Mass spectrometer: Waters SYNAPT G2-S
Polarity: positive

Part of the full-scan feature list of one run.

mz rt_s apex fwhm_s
1181.717 414 9.3e2 11
1097.416 414 9.0e2 7
1101.771 415 8.9e2 8
214.918 415 4.3e2 18
982.383 418 1.0e3 7
1050.864 420 4.7e2 11
1036.629 421 8.3e2 6
308.207 421 7.4e2 19
1181.457 422 1.2e3 9
984.637 422 7.8e2 12
1037.011 422 7.7e2 8
1182.149 422 4.1e2 12
1039.451 423 9.0e2 8
1101.960 423 8.0e2 8
984.588 423 4.6e2 7
1166.165 425 8.0e2 9
1101.242 425 6.4e2 14
1101.188 427 4.2e2 8
985.431 428 6.9e2 6
1112.492 428 6.7e2 7
985.015 428 3.9e2 10
1182.097 430 4.6e2 13
1050.674 431 4.8e2 18
1170.193 431 4.8e2 12
439.206 431 3.2e2 9
423.236 432 8.8e2 6
1169.954 433 4.8e2 12
1039.396 433 2.9e2 5
460.194 434 1.3e3 3
214.253 435 9.8e2 4
100.957 436 2.0e2 16
228.268 437 1.1e3 4
357.170 437 5.4e2 8
616.461 437 5.3e2 6
293.173 437 5.1e2 9
136.062 437 1.2e2 9
141.984 438 3.1e2 11
594.370 438 2.3e2 19
445.268 438 1.9e2 9
248.913 439 2.5e2 14
764.343 439 2.4e2 6
220.919 440 2.5e2 16
291.139 440 2.4e2 5
301.075 442 3.3e2 23
121.101 442 8.8e1 14
357.210 443 3.0e2 45
413.267 443 2.5e2 28
235.168 443 2.0e2 7
811.431 444 2.3e2 11
123.056 444 2.2e2 8
357.214 444 2.2e2 10
217.105 444 1.7e2 10
262.252 444 1.2e2 12
124.087 445 3.2e2 28
174.128 445 2.1e2 14
372.234 445 1.6e2 16
439.357 447 3.1e2 17
105.954 448 1.9e2 24
149.023 448 1.8e2 14
261.111 448 1.6e2 6
327.192 448 1.5e2 8
833.376 448 1.4e2 6
291.192 448 1.2e2 9
973.469 449 2.3e2 14
357.167 449 2.2e2 7
818.396 449 1.2e2 11
195.119 449 1.2e2 10
293.210 450 3.2e2 9
279.232 450 2.3e2 21
245.151 450 2.1e2 10
135.117 450 1.7e2 8
191.180 450 1.7e2 10
186.185 451 4.9e2 7
217.108 451 2.4e2 7
337.236 452 1.3e3 9
353.210 452 8.0e2 8
674.501 452 5.2e2 9
817.402 452 2.6e2 8
793.595 452 2.6e2 20
105.034 454 7.0e2 8
973.483 454 5.6e2 20
364.322 454 4.7e2 7
462.289 454 1.9e2 6
325.162 454 1.7e2 5
218.157 454 1.6e2 15
136.062 454 1.5e2 8
283.174 454 1.3e2 18
153.003 454 1.2e2 15
276.199 454 9.3e1 9
332.333 455 4.4e2 6
248.914 455 2.3e2 15
435.199 456 1.4e3 7
323.162 456 8.5e2 9
977.434 456 2.5e2 28
129.015 456 2.0e2 8
113.060 456 1.8e2 9
439.192 456 1.2e2 9
972.478 457 8.4e2 76
139.988 457 4.9e2 26
365.290 457 2.4e2 4
171.120 457 2.2e2 19
489.288 457 2.1e2 17
833.375 457 1.7e2 5
339.163 457 1.6e2 18
337.212 457 8.7e1 5
348.323 458 5.8e2 5
225.112 458 1.6e2 10
794.593 458 1.3e2 11
183.112 458 1.3e2 8
337.260 459 6.4e2 5
192.159 459 4.0e2 6
220.919 459 2.6e2 18
283.188 459 2.4e2 9
172.095 459 2.0e2 29
600.430 459 1.8e2 12
644.461 459 1.4e2 4
279.229 459 1.0e2 7
796.408 460 1.3e2 8
121.101 460 1.1e2 8
228.268 461 8.2e2 3
379.195 461 1.9e2 21
395.166 462 2.0e2 6
177.113 462 1.6e2 17
446.268 462 1.5e2 15
793.589 463 5.1e2 8
322.179 463 3.1e2 5
423.218 463 1.7e2 15
335.197 463 1.2e2 6
732.547 464 7.5e2 4
814.450 464 3.7e2 17
295.226 464 2.8e2 12
357.165 464 2.5e2 6
250.178 464 1.6e2 23
533.311 464 1.4e2 15
166.098 464 8.1e1 9
346.310 465 6.0e2 3
249.182 465 3.3e2 6
367.245 465 1.6e2 6
242.284 466 6.6e2 4
398.162 466 2.8e2 11
133.086 466 2.2e2 28
418.266 466 1.8e2 7
158.155 466 9.2e1 7
291.137 467 1.7e2 9
143.960 467 1.7e2 10
141.986 467 1.5e2 7
125.096 467 9.9e1 6
974.494 468 2.7e2 14
350.257 468 2.1e2 24
360.363 468 1.7e2 27
397.163 470 6.1e2 23
414.137 470 4.9e2 11
200.202 470 3.9e2 7
413.265 470 3.6e2 14
299.221 470 2.0e2 6
136.063 470 1.7e2 9
207.122 470 1.5e2 13
261.109 470 1.4e2 26
402.241 470 1.3e2 11
123.118 470 1.0e2 10
319.225 471 3.3e2 18
321.205 471 3.2e2 6
374.340 471 2.8e2 12
113.060 471 1.5e2 10
124.966 471 1.4e2 9
218.157 471 1.3e2 10
796.419 471 1.1e2 7
172.094 472 2.3e2 9
305.245 472 2.3e2 28
977.448 472 1.4e2 10
163.098 472 1.3e2 9
429.330 473 2.6e2 9
248.915 473 1.9e2 8
339.156 473 1.8e2 14
818.401 473 9.7e1 12
162.113 473 7.3e1 7
435.207 474 5.6e2 3
440.360 474 3.2e2 3
229.143 474 1.9e2 48
313.184 474 1.8e2 14
337.178 474 1.7e2 11
255.280 475 7.6e2 4
279.232 475 3.6e2 7
143.107 475 3.0e2 12
429.239 475 2.8e2 11
285.093 475 2.6e2 4
453.214 475 1.7e2 5
790.587 476 8.1e2 5
376.358 476 5.1e2 4
516.243 476 4.1e2 3
282.279 476 3.6e2 7
414.139 476 3.4e2 17
348.326 476 3.4e2 8
817.394 476 3.1e2 38
470.242 476 2.3e2 9
141.983 476 2.0e2 31
347.125 477 1.2e3 2
211.109 477 7.2e2 7
973.479 477 4.9e2 17
810.424 477 4.7e2 12
357.219 477 2.9e2 11
287.198 477 2.8e2 5
189.113 477 1.4e2 8
166.097 477 1.3e2 12
388.341 478 5.8e2 4
235.169 478 5.5e2 3
100.957 478 2.6e2 44
161.097 478 2.0e2 11
346.312 478 1.3e2 10
161.133 478 8.8e1 4
263.197 479 6.0e2 12
435.201 479 2.5e2 10
978.439 479 1.3e2 9
307.229 479 1.1e2 7
374.341 480 8.9e2 4
814.440 480 1.4e2 16
263.200 481 3.0e2 12
314.286 481 2.9e2 8
321.241 481 2.2e2 15
445.264 482 4.7e2 42
236.168 482 2.6e2 8
359.169 482 1.9e2 11
181.107 482 1.3e2 8
716.515 483 3.2e2 5
268.265 483 2.2e2 5
339.159 483 2.0e2 7
255.217 483 1.0e2 9
421.340 484 9.4e2 8
282.280 484 5.0e2 6
105.034 486 1.2e3 6
357.170 486 1.1e3 9
413.137 486 1.1e3 30
489.286 486 9.7e2 4
325.211 486 8.9e2 6
239.092 486 4.4e2 15
415.136 486 2.9e2 8
109.102 486 2.2e2 10
273.167 486 2.1e2 26
322.236 486 1.8e2 9
218.154 486 1.4e2 15
974.476 486 1.2e2 15
973.485 487 4.5e2 20
379.244 487 2.6e2 7
413.263 487 2.4e2 11
118.065 487 2.0e2 17
226.216 487 2.0e2 10
814.576 487 1.9e2 20
439.194 487 1.5e2 22
818.616 487 1.3e2 9
819.604 487 1.1e2 15
561.232 488 1.2e3 3
351.193 488 9.4e2 9
269.295 488 5.6e2 8
578.334 488 4.6e2 5
498.401 488 2.7e2 4
616.460 488 2.6e2 4
385.254 488 2.4e2 14
195.124 488 2.0e2 12
239.150 488 1.7e2 6
565.352 489 1.1e3 3
445.260 489 9.6e2 10
543.342 489 6.4e2 4
865.584 489 2.6e2 6
189.113 489 1.4e2 10
313.235 490 1.0e3 4
753.433 490 6.0e2 5
521.329 490 4.5e2 5
263.237 490 4.1e2 5
133.086 490 3.6e2 9
329.209 490 3.2e2 8
125.083 490 1.2e2 9
467.227 491 1.2e3 3
225.112 491 1.0e3 5
864.589 491 7.5e2 5
281.249 491 3.4e2 10
499.313 491 3.3e2 6
797.470 491 3.1e2 7
563.364 491 2.2e2 9
818.600 491 1.9e2 22
390.287 491 1.1e2 7
709.413 492 1.2e3 8
693.439 492 9.6e2 7
468.354 492 6.0e2 5
270.316 492 5.3e2 6
715.483 492 5.1e2 4
377.209 492 5.0e2 4
737.466 492 4.3e2 8
694.438 492 4.0e2 4
301.239 492 1.7e2 6
353.230 492 1.4e2 7
649.413 493 1.6e3 11
671.456 493 7.8e2 13
753.442 493 6.3e2 4
389.290 493 5.1e2 5
810.428 493 4.8e2 24
760.463 493 3.2e2 4
341.316 494 1.1e3 5
979.395 494 3.9e2 5
813.434 494 2.8e2 18
268.264 494 1.5e2 6
236.170 494 1.4e2 14
815.573 494 1.2e2 9
255.230 495 5.6e2 10
962.411 495 4.6e2 5
215.128 495 2.8e2 9
319.225 495 2.5e2 25
594.370 495 2.4e2 23
317.116 496 1.1e3 4
908.702 496 2.1e2 5
282.276 496 1.4e2 8
327.204 496 1.3e2 13
158.097 497 2.5e2 17
269.103 497 1.3e2 14
816.582 497 1.3e2 11
457.362 498 5.3e2 4
305.304 498 3.0e2 8
355.288 498 2.1e2 10
605.396 498 1.9e2 7
435.198 498 1.5e2 7
199.180 499 5.2e2 16
277.214 499 4.6e2 16
733.501 499 2.4e2 8
820.553 499 2.2e2 15
309.278 499 1.9e2 17
327.254 499 1.7e2 7
818.368 499 1.4e2 11
228.268 499 1.2e2 8
240.269 500 8.4e2 9
283.311 500 5.8e2 6
462.291 500 3.4e2 36
187.127 500 3.0e2 33
136.062 500 1.8e2 27
118.066 500 1.0e2 9
217.105 502 3.3e2 56
240.234 502 3.0e2 6
823.309 502 2.7e2 5
261.111 502 2.1e2 24
819.603 502 2.0e2 12
668.618 502 1.6e2 8
818.620 502 1.6e2 8
250.178 502 1.5e2 6
378.261 503 1.1e3 6
394.235 503 4.7e2 6
268.263 503 2.6e2 14
140.108 503 2.3e2 7
230.140 503 2.1e2 8
281.249 503 1.7e2 5
174.091 503 1.4e2 10
349.235 504 5.2e2 6
413.265 504 5.0e2 6
688.519 504 2.7e2 10
365.207 504 2.4e2 15
231.251 504 2.3e2 31
732.546 504 2.0e2 16
820.600 504 2.0e2 6
239.149 504 1.8e2 14
299.165 504 1.6e2 7
830.550 504 1.5e2 11
351.139 504 1.4e2 5
125.108 504 1.4e2 11
658.472 505 1.7e3 7
324.326 505 4.0e2 5
506.315 505 3.5e2 29
301.076 505 2.9e2 10
365.210 505 2.4e2 11
113.061 505 1.5e2 6
577.202 505 1.1e2 5
369.384 506 1.4e3 4
314.341 506 7.5e2 5
600.466 506 5.3e2 9
355.331 506 4.1e2 5
457.276 506 2.9e2 10
119.086 506 2.8e2 13
733.522 506 2.5e2 10
672.448 506 2.4e2 7
638.606 506 2.1e2 9
613.439 506 2.0e2 8
325.214 506 1.6e2 15
218.154 506 1.5e2 9
556.442 507 7.4e2 10
542.425 507 5.3e2 7
584.395 507 4.0e2 6
776.544 507 3.6e2 5
716.482 507 3.6e2 8
150.114 507 3.0e2 7
327.076 507 2.8e2 5
297.237 507 2.3e2 5
585.408 507 2.1e2 7
164.129 507 1.0e2 7
377.290 508 8.4e2 3
499.411 508 4.2e2 5
766.528 508 4.0e2 6
774.520 508 3.6e2 9
439.357 508 3.1e2 31
283.174 508 3.0e2 20
229.142 508 1.7e2 24
678.478 509 1.3e3 6
593.130 509 9.0e2 4
327.251 509 7.6e2 4
722.504 509 6.3e2 4
